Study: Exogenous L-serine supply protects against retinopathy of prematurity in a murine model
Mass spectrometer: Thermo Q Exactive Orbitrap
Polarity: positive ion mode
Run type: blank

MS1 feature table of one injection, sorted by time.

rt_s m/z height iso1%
1534 112.931 6.2e3 -
1534 97.040 5.9e3 -
1534 120.081 5.9e3 -
1536 267.108 6.5e3 -
1536 195.087 5.9e3 -
1536 75.056 5.8e3 -
1536 183.101 5.6e3 -
1538 288.202 6.8e3 -
1538 154.133 6.4e3 -
1540 169.133 6.8e3 -
1541 185.117 6.9e3 -
1541 110.060 6.2e3 -
1541 113.054 5.8e3 -
1542 145.014 1.4e4 -
1542 156.102 6.5e3 -
1542 233.062 6.1e3 -
1542 266.074 5.8e3 -
1545 84.450 6.5e3 -
1548 78.338 6.7e3 -
1549 382.315 6.7e3 -
1551 89.940 6.1e3 -
1552 197.008 6.4e3 -
1552 118.032 6.3e3 -
1553 247.021 5.8e3 -
1553 131.118 5.7e3 -
1555 353.935 7.5e3 -
1556 316.284 7.3e3 -
1556 236.916 7.0e3 -
1556 231.054 7.0e3 -
1557 191.110 6.2e3 -
1560 255.978 7.2e3 -
1560 174.038 6.5e3 -
1560 165.113 6.3e3 -
1562 259.950 7.0e3 -
1562 185.117 6.2e3 -
1563 212.896 7.6e3 -
1563 211.951 6.9e3 -
1563 139.050 6.7e3 -
1563 150.112 5.6e3 -
1564 74.085 1.6e4 -
1564 84.451 6.0e3 -
1564 173.128 6.0e3 -
1567 278.994 7.1e3 -
1567 103.087 5.7e3 -
1571 213.073 6.3e3 -
1571 210.196 6.0e3 -
1573 102.034 6.2e3 -
1573 164.136 6.2e3 -
1575 213.159 7.7e3 -
1577 145.014 1.7e4 -
1578 267.108 6.0e3 -
1578 88.436 5.8e3 -
1578 142.086 5.7e3 -
1578 100.040 5.7e3 -
1579 144.950 1.8e4 -
1579 314.268 7.3e3 -
1579 276.107 6.7e3 -
1579 175.057 6.2e3 -
1579 318.975 5.6e3 -
1581 163.075 5.9e3 -
1582 107.086 6.5e3 -
1582 298.967 6.4e3 -
1582 139.057 6.1e3 -
1582 246.027 6.1e3 -
1585 74.085 1.6e4 -
1585 114.968 7.2e3 -
1586 145.133 5.7e3 -
1588 143.011 6.9e3 -
1588 138.091 6.2e3 -
1588 147.977 6.1e3 -
1589 144.951 1.4e4 -
1589 74.086 1.3e4 -
1590 102.034 8.3e3 -
1590 138.055 8.0e3 -
1592 152.081 5.9e3 -
1593 78.985 8.2e3 -
1593 179.063 6.3e3 -
1593 189.159 6.1e3 -
1596 74.109 1.6e4 -
1596 115.087 6.6e3 -
1596 374.840 5.8e3 -
1597 295.992 6.7e3 -
1597 201.005 6.6e3 -
1597 198.991 6.0e3 -
1599 173.128 7.7e3 -
1599 216.981 5.6e3 -
1600 254.945 6.7e3 -
1601 174.038 6.6e3 -
1603 132.047 7.5e3 -
1603 281.920 5.9e3 -
1604 102.034 6.7e3 -
1604 318.938 6.3e3 -
1604 221.764 5.8e3 -
1605 284.869 5.9e3 -
1608 145.013 1.7e4 -
1608 74.108 1.5e4 -
1608 374.840 6.0e3 -
1610 126.128 7.0e3 -
1610 117.139 5.9e3 -
1610 114.968 5.6e3 -
